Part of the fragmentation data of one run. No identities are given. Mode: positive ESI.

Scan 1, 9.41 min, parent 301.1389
118.919 / 22
118.994 / 17
121.013 / 71
136.931 / 100
137.007 / 60
153.000 / 68
154.940 / 46
155.021 / 28
171.012 / 38
172.952 / 16
192.955 / 50
203.089 / 19
210.967 / 41
219.087 / 16
221.105 / 16
221.129 / 19
228.978 / 17
237.100 / 25

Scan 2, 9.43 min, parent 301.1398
119.000 / 26
121.012 / 100
136.930 / 55
137.008 / 58
153.001 / 35
154.940 / 30
171.014 / 28
172.009 / 21
174.949 / 26
192.954 / 29
200.865 / 20
203.094 / 45
210.968 / 32
219.087 / 30
228.977 / 44
245.075 / 30
285.168 / 34
301.138 / 26

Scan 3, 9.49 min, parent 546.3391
104.105 / 34
121.062 / 10
124.995 / 9
146.978 / 30
184.067 / 7
189.986 / 6
207.998 / 10
247.196 / 9
248.199 / 7
341.292 / 32
360.082 / 6
415.851 / 6
461.251 / 15
477.219 / 7
487.268 / 100
488.268 / 24
489.262 / 9
546.336 / 24

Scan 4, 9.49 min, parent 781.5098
124.077 / 10
125.002 / 5
129.099 / 5
133.082 / 23
144.073 / 5
146.092 / 8
162.040 / 7
166.089 / 8
177.106 / 10
184.068 / 38
189.154 / 7
215.133 / 6
232.125 / 8
265.210 / 6
307.251 / 11
569.324 / 6
597.481 / 6
781.510 / 100

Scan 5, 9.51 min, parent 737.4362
102.057 / 4
110.059 / 5
124.067 / 7
124.084 / 3
133.073 / 12
136.065 / 4
177.094 / 7
184.053 / 4
199.108 / 5
200.161 / 3
206.999 / 3
227.070 / 4
269.199 / 3
307.232 / 7
331.231 / 5
396.956 / 3
484.227 / 3
737.438 / 100

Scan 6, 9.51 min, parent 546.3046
104.096 / 53
133.075 / 28
146.966 / 20
165.077 / 27
184.058 / 67
207.980 / 33
229.904 / 24
248.183 / 31
291.211 / 24
341.273 / 85
342.273 / 20
403.208 / 20
461.225 / 32
487.235 / 100
488.239 / 58
489.241 / 23
525.251 / 26
529.327 / 20

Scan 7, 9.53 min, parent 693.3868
133.087 / 1
148.022 / 2
159.069 / 1
175.131 / 2
177.102 / 4
183.031 / 2
184.050 / 3
185.069 / 3
188.075 / 2
208.031 / 2
222.110 / 2
232.092 / 2
269.212 / 2
288.085 / 2
291.810 / 2
464.225 / 4
481.196 / 2
693.386 / 100

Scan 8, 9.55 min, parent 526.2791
98.977 / 12
104.099 / 16
106.042 / 6
109.093 / 5
124.991 / 6
155.000 / 21
173.008 / 16
184.060 / 78
185.065 / 9
258.095 / 4
301.122 / 4
308.276 / 5
341.283 / 100
342.285 / 27
343.288 / 7
354.278 / 13
421.243 / 4
524.337 / 9

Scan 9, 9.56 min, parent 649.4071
109.095 / 4
133.075 / 4
140.024 / 2
145.067 / 2
150.026 / 3
166.080 / 4
177.103 / 3
182.046 / 2
184.058 / 4
201.166 / 2
221.132 / 2
230.093 / 2
269.228 / 3
283.124 / 2
307.245 / 4
375.225 / 2
482.235 / 3
649.409 / 100

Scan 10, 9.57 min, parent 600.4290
89.050 / 9
133.075 / 33
144.068 / 12
146.085 / 13
155.001 / 30
166.077 / 9
173.008 / 9
177.101 / 27
221.128 / 9
257.233 / 17
261.022 / 11
301.122 / 12
305.137 / 9
317.036 / 8
341.282 / 100
342.287 / 30
343.279 / 9
583.402 / 8

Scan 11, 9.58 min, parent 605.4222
102.065 / 2
131.066 / 2
133.085 / 5
166.087 / 2
177.109 / 2
177.145 / 2
183.057 / 2
184.070 / 2
189.039 / 2
192.064 / 2
205.071 / 2
221.134 / 2
277.094 / 2
307.261 / 3
308.257 / 2
342.307 / 2
443.261 / 2
605.421 / 100

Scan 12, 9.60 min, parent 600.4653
98.983 / 27
133.084 / 28
139.028 / 10
155.006 / 14
177.111 / 21
209.780 / 10
249.038 / 12
261.040 / 13
267.269 / 12
307.261 / 12
335.657 / 11
341.303 / 100
342.306 / 30
415.256 / 16
493.787 / 12
512.662 / 10
582.320 / 10
583.436 / 14

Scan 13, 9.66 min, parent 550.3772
104.105 / 18
124.998 / 5
166.060 / 4
184.069 / 100
185.073 / 7
258.106 / 3
367.313 / 8
532.363 / 8
550.376 / 22

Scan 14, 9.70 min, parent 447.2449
109.098 / 8
134.978 / 13
169.024 / 9
187.937 / 8
191.015 / 11
209.018 / 18
226.804 / 9
257.244 / 9
313.271 / 43
314.280 / 11
321.218 / 8
329.811 / 8
337.278 / 18
353.263 / 17
389.303 / 8
415.223 / 13
444.351 / 9
447.243 / 100

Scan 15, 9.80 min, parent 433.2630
112.997 / 58
118.001 / 10
135.114 / 16
139.030 / 10
141.962 / 13
161.129 / 10
169.023 / 100
170.026 / 14
185.093 / 9
213.932 / 10
223.031 / 11
226.973 / 9
244.090 / 9
245.038 / 12
287.941 / 9
311.154 / 9
311.822 / 10
314.183 / 9

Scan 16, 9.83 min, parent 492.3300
98.980 / 8
163.821 / 9
168.954 / 8
186.976 / 8
223.035 / 9
250.288 / 8
269.868 / 8
320.322 / 100
321.326 / 22
338.330 / 30
339.336 / 9
355.142 / 8
400.879 / 8
418.296 / 17
419.304 / 13
474.315 / 7
475.195 / 10
492.332 / 31

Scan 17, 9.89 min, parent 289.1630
106.063 / 4
180.076 / 8
182.091 / 11
183.100 / 15
197.103 / 24
198.111 / 100
199.113 / 16
287.147 / 3
289.163 / 13

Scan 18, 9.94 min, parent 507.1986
169.026 / 21
185.017 / 27
186.932 / 26
187.929 / 19
199.000 / 20
199.027 / 19
199.933 / 18
202.939 / 16
210.940 / 40
213.037 / 16
240.950 / 44
242.952 / 100
258.998 / 16
260.966 / 22
272.938 / 17
307.995 / 19
321.003 / 23
336.014 / 19

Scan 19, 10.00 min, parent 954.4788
110.075 / 24
129.103 / 27
333.930 / 43
335.148 / 26
339.289 / 90
349.942 / 23
351.942 / 100
487.194 / 30
489.195 / 34
504.195 / 29
505.200 / 39
507.207 / 51
599.181 / 47
600.192 / 23
616.196 / 36
672.212 / 35
673.215 / 24
936.451 / 29

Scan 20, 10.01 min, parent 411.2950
47.035 / 9
94.990 / 15
101.943 / 9
109.104 / 9
113.002 / 100
115.960 / 11
169.029 / 22
170.035 / 9
196.006 / 9
203.113 / 10
224.094 / 9
242.060 / 9
278.720 / 9
295.109 / 9
325.817 / 9
343.242 / 10
345.171 / 9
383.853 / 9

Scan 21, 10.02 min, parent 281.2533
121.029 / 12
135.133 / 10
146.024 / 8
149.025 / 100
150.031 / 21
151.039 / 11
156.893 / 13
167.043 / 10
188.861 / 13
190.875 / 9
207.889 / 9
208.886 / 22
209.883 / 9
211.892 / 10
215.930 / 9
263.844 / 8
268.185 / 10
274.897 / 8

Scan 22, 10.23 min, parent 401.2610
115.962 / 40
116.014 / 16
116.970 / 23
117.957 / 26
118.963 / 18
119.951 / 12
131.972 / 13
204.932 / 12
230.050 / 12
247.931 / 13
266.953 / 12
298.250 / 12
337.981 / 13
338.983 / 16
341.950 / 11
347.990 / 11
399.302 / 100
401.260 / 19

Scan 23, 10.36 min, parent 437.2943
109.099 / 8
112.997 / 100
141.957 / 5
153.026 / 5
155.003 / 14
169.023 / 47
169.996 / 7
170.021 / 14
171.998 / 5
184.070 / 5
184.879 / 5
200.874 / 6
204.110 / 6
205.193 / 6
266.277 / 11
271.110 / 5
327.282 / 23
435.189 / 7

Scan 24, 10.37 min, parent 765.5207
102.062 / 6
130.978 / 5
177.114 / 5
184.069 / 30
244.112 / 8
267.152 / 7
283.188 / 6
285.171 / 9
303.178 / 9
311.293 / 9
345.188 / 9
371.198 / 5
377.224 / 5
443.293 / 6
456.095 / 6
557.805 / 5
613.312 / 6
765.520 / 100

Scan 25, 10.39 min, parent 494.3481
142.022 / 4
149.130 / 4
155.006 / 6
169.034 / 5
174.987 / 4
184.066 / 6
285.162 / 5
322.338 / 100
323.341 / 21
324.350 / 6
340.349 / 27
341.347 / 7
413.315 / 7
420.318 / 23
463.210 / 4
476.340 / 9
492.287 / 5
494.348 / 15

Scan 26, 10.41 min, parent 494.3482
70.956 / 3
98.980 / 5
155.006 / 10
163.011 / 3
184.066 / 7
322.338 / 100
323.342 / 26
324.345 / 7
340.347 / 21
341.349 / 9
420.315 / 4
476.336 / 10
476.391 / 3
494.347 / 10

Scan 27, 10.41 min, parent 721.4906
136.070 / 5
146.092 / 4
173.989 / 4
184.068 / 11
226.934 / 4
239.942 / 5
242.950 / 4
353.057 / 3
395.743 / 3
425.208 / 5
493.203 / 5
495.216 / 4
578.778 / 4
606.685 / 3
612.368 / 3
627.847 / 3
674.176 / 4
721.491 / 100

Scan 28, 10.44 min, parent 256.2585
102.089 / 13
115.963 / 19
117.066 / 18
122.973 / 10
133.100 / 16
156.882 / 16
187.863 / 10
189.861 / 27
192.865 / 14
194.864 / 11
207.875 / 14
210.878 / 15
214.208 / 14
216.115 / 10
225.881 / 17
228.886 / 13
230.871 / 15
256.258 / 100

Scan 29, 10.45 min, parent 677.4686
107.083 / 2
124.113 / 2
133.084 / 5
144.075 / 7
210.114 / 3
216.981 / 2
250.800 / 2
253.072 / 2
322.113 / 2
367.188 / 3
377.247 / 2
484.907 / 3
502.213 / 2
539.858 / 2
619.214 / 2
654.913 / 3
667.728 / 2
677.469 / 100

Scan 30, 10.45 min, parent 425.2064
112.997 / 14
123.081 / 9
148.048 / 9
152.937 / 9
169.026 / 10
189.001 / 13
207.058 / 22
207.211 / 9
281.131 / 22
291.236 / 11
306.064 / 9
322.181 / 9
344.992 / 9
365.189 / 38
366.193 / 10
383.217 / 9
407.124 / 9
425.207 / 100

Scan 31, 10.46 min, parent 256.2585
103.090 / 10
115.960 / 14
116.104 / 12
117.959 / 14
119.952 / 13
129.949 / 9
131.082 / 10
133.972 / 11
156.883 / 12
168.959 / 12
187.137 / 11
189.859 / 17
192.872 / 11
208.879 / 21
210.880 / 12
212.873 / 12
215.890 / 13
256.257 / 100

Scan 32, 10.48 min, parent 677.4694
125.027 / 7
133.083 / 8
137.129 / 8
155.009 / 9
184.066 / 13
221.117 / 9
269.120 / 7
274.067 / 8
283.255 / 12
292.071 / 8
378.271 / 7
415.177 / 8
481.088 / 7
547.491 / 7
571.365 / 8
614.386 / 7
619.046 / 7
677.472 / 100

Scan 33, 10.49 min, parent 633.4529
91.055 / 3
140.985 / 2
166.092 / 2
184.069 / 2
201.006 / 2
210.111 / 2
278.910 / 2
323.150 / 2
324.910 / 2
325.003 / 2
340.144 / 2
353.814 / 2
374.316 / 2
397.921 / 2
497.270 / 4
591.160 / 3
605.661 / 3
633.452 / 100

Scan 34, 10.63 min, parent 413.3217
112.999 / 3
129.053 / 3
129.971 / 3
145.100 / 3
147.956 / 3
151.072 / 6
153.136 / 3
187.107 / 4
198.920 / 3
203.108 / 3
205.124 / 10
210.028 / 3
254.110 / 4
312.274 / 3
325.824 / 3
367.143 / 4
371.242 / 4
413.321 / 100

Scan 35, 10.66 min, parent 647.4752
142.055 / 10
149.140 / 10
209.111 / 11
229.148 / 12
251.073 / 13
260.969 / 10
328.879 / 10
330.878 / 16
344.898 / 13
351.247 / 11
416.021 / 10
436.794 / 13
476.288 / 10
542.126 / 12
569.134 / 11
634.317 / 10
644.010 / 10
647.476 / 100

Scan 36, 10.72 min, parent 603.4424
201.161 / 3
206.779 / 3
207.784 / 3
212.020 / 2
228.939 / 2
239.956 / 2
244.125 / 3
276.875 / 2
301.143 / 5
302.193 / 3
304.277 / 3
319.252 / 3
414.750 / 3
431.369 / 3
455.965 / 3
466.235 / 3
563.734 / 2
603.443 / 100

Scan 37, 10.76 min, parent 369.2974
97.100 / 7
109.104 / 7
113.973 / 7
126.946 / 7
132.942 / 8
133.068 / 6
133.107 / 10
137.990 / 7
144.868 / 7
173.009 / 8
173.991 / 7
204.034 / 6
291.065 / 6
319.002 / 9
327.228 / 20
339.219 / 8
345.246 / 6
369.300 / 100

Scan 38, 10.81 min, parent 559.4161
102.064 / 1
112.038 / 1
136.060 / 1
136.130 / 1
143.114 / 1
168.024 / 1
193.096 / 2
251.314 / 1
253.145 / 1
259.244 / 1
268.036 / 1
287.240 / 2
294.905 / 1
323.221 / 1
355.180 / 1
405.879 / 1
432.088 / 1
559.416 / 100

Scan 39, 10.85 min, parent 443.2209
126.968 / 28
241.191 / 35
311.126 / 29
313.144 / 80
315.155 / 33
318.151 / 32
325.112 / 24
341.170 / 24
343.139 / 24
343.165 / 25
344.129 / 56
356.144 / 48
359.149 / 50
361.167 / 100
362.168 / 34
363.163 / 52
418.205 / 35
420.206 / 30

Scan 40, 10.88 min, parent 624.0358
393.970 / 5
455.988 / 3
475.995 / 4
477.991 / 5
540.007 / 14
558.018 / 5
622.032 / 100

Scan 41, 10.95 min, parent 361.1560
138.998 / 45
140.980 / 79
150.997 / 67
152.977 / 41
154.994 / 100
164.989 / 55
166.996 / 79
170.989 / 83
172.984 / 45
174.984 / 39
176.988 / 48
177.015 / 56
179.002 / 62
182.988 / 42
183.022 / 48
185.003 / 54
211.018 / 67
223.019 / 71

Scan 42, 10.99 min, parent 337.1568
130.996 / 36
132.992 / 35
142.994 / 50
153.015 / 39
154.992 / 38
165.015 / 48
169.007 / 36
170.989 / 100
172.988 / 36
174.983 / 69
181.022 / 36
182.990 / 56
184.980 / 60
185.005 / 60
189.001 / 82
198.995 / 44
199.018 / 34
225.034 / 43

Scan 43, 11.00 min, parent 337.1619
122.973 / 36
130.999 / 39
153.019 / 37
157.013 / 36
164.993 / 42
165.018 / 45
167.007 / 46
169.011 / 39
170.991 / 100
174.987 / 91
176.996 / 36
177.015 / 42
182.991 / 44
184.984 / 58
185.007 / 69
187.002 / 42
189.002 / 86
225.038 / 39

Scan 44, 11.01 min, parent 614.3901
198.030 / 10
224.045 / 10
237.053 / 17
238.059 / 16
277.084 / 24
278.091 / 20
286.131 / 12
291.099 / 12
295.093 / 19
330.123 / 12
332.138 / 23
333.146 / 11
334.155 / 100
335.160 / 69
336.163 / 16
337.162 / 29
352.166 / 16
353.176 / 8

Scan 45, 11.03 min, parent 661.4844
126.089 / 1
147.077 / 1
204.957 / 1
209.115 / 1
217.168 / 1
217.189 / 1
225.075 / 1
247.096 / 1
253.082 / 1
270.070 / 1
334.160 / 1
335.156 / 2
414.450 / 1
469.068 / 1
521.853 / 1
577.327 / 1
648.113 / 1
661.484 / 100

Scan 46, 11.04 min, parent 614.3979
124.082 / 38
133.104 / 36
153.976 / 36
173.998 / 54
177.111 / 32
196.093 / 40
204.067 / 32
237.061 / 32
255.062 / 62
255.110 / 35
275.080 / 55
277.085 / 45
278.094 / 48
295.103 / 47
319.277 / 32
332.142 / 45
334.156 / 100
335.170 / 37

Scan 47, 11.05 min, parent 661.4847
129.014 / 1
165.036 / 1
166.086 / 1
178.970 / 1
185.055 / 1
210.114 / 1
277.106 / 1
324.860 / 1
334.155 / 1
351.242 / 1
352.835 / 1
353.806 / 1
355.341 / 1
359.161 / 1
448.441 / 1
449.372 / 1
449.827 / 1
661.485 / 100

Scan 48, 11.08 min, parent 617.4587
188.099 / 2
210.114 / 4
245.935 / 3
248.910 / 3
259.052 / 2
269.938 / 3
290.922 / 2
351.954 / 4
393.967 / 4
413.981 / 2
415.970 / 4
455.988 / 4
475.997 / 3
477.987 / 8
540.004 / 13
558.017 / 3
587.527 / 2
617.458 / 100

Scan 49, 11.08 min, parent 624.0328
393.967 / 5
475.991 / 3
477.988 / 6
540.004 / 14
558.016 / 5
622.029 / 100

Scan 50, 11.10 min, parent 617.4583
145.023 / 1
184.056 / 1
229.947 / 1
261.310 / 1
319.192 / 1
330.036 / 1
331.954 / 1
351.962 / 1
393.967 / 1
413.973 / 1
455.985 / 2
475.991 / 1
477.989 / 2
540.006 / 6
549.217 / 1
557.153 / 1
558.017 / 2
617.458 / 100

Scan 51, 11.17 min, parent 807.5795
120.080 / 5
168.104 / 4
175.103 / 4
184.072 / 14
185.075 / 3
187.146 / 3
200.939 / 3
239.060 / 5
258.985 / 3
261.258 / 3
266.979 / 3
274.094 / 3
286.985 / 4
481.994 / 4
539.256 / 3
595.717 / 4
675.491 / 4
807.579 / 100

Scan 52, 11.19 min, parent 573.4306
131.084 / 1
136.060 / 2
143.081 / 1
159.044 / 1
192.847 / 1
207.120 / 1
213.136 / 1
250.942 / 2
257.117 / 2
298.964 / 1
448.968 / 1
452.060 / 1
488.652 / 1
504.736 / 1
507.414 / 1
547.611 / 1
561.801 / 1
573.431 / 100

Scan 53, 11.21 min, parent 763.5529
48.965 / 3
101.070 / 3
143.117 / 4
149.085 / 3
184.072 / 54
185.078 / 4
186.076 / 3
217.142 / 3
221.070 / 3
326.180 / 3
405.491 / 3
475.908 / 3
496.187 / 3
501.806 / 3
511.771 / 3
617.251 / 3
760.577 / 3
763.552 / 100

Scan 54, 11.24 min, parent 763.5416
120.048 / 2
167.011 / 2
169.026 / 2
184.070 / 29
185.071 / 2
186.074 / 5
227.053 / 2
254.142 / 3
269.136 / 1
338.265 / 2
352.266 / 1
442.247 / 2
512.398 / 2
531.737 / 1
585.871 / 1
697.958 / 1
760.579 / 2
763.541 / 100

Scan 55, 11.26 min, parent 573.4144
248.785 / 1
502.703 / 1
546.227 / 1
548.534 / 1
571.277 / 1
573.414 / 100

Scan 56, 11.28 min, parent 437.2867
94.985 / 8
97.965 / 14
112.995 / 100
113.970 / 11
129.966 / 12
139.958 / 8
141.953 / 22
159.963 / 10
169.019 / 98
169.995 / 22
170.021 / 18
173.005 / 10
173.988 / 12
188.005 / 10
188.995 / 9
310.146 / 20
313.160 / 9
349.174 / 12

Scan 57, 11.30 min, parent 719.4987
50.023 / 2
105.068 / 2
113.126 / 2
136.043 / 2
184.064 / 20
224.054 / 2
261.245 / 2
265.231 / 2
309.922 / 2
322.230 / 2
360.163 / 2
363.031 / 2
373.216 / 2
377.163 / 2
418.190 / 2
519.248 / 2
717.954 / 2
719.498 / 100

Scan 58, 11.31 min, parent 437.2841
97.962 / 16
112.994 / 98
127.984 / 8
136.997 / 7
139.963 / 7
141.952 / 22
158.990 / 8
160.983 / 9
169.019 / 100
169.993 / 9
170.021 / 7
184.010 / 11
188.005 / 9
200.973 / 7
313.149 / 10
314.161 / 8
332.172 / 7
333.157 / 7

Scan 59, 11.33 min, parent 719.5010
102.062 / 1
123.116 / 1
135.074 / 1
144.072 / 2
184.066 / 11
185.066 / 1
232.121 / 1
262.829 / 1
356.015 / 1
359.150 / 2
363.173 / 1
371.157 / 1
386.214 / 1
394.149 / 1
555.795 / 1
583.245 / 1
617.190 / 1
719.500 / 100

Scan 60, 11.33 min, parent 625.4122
331.942 / 3
393.957 / 3
413.960 / 3
475.975 / 5
477.973 / 6
539.986 / 12
540.988 / 4
557.994 / 5
622.007 / 100
623.008 / 44

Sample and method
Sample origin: Homo sapiens
MS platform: maXis
Method: aqueous extract, maXis
Material: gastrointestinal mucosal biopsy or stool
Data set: Human dataset
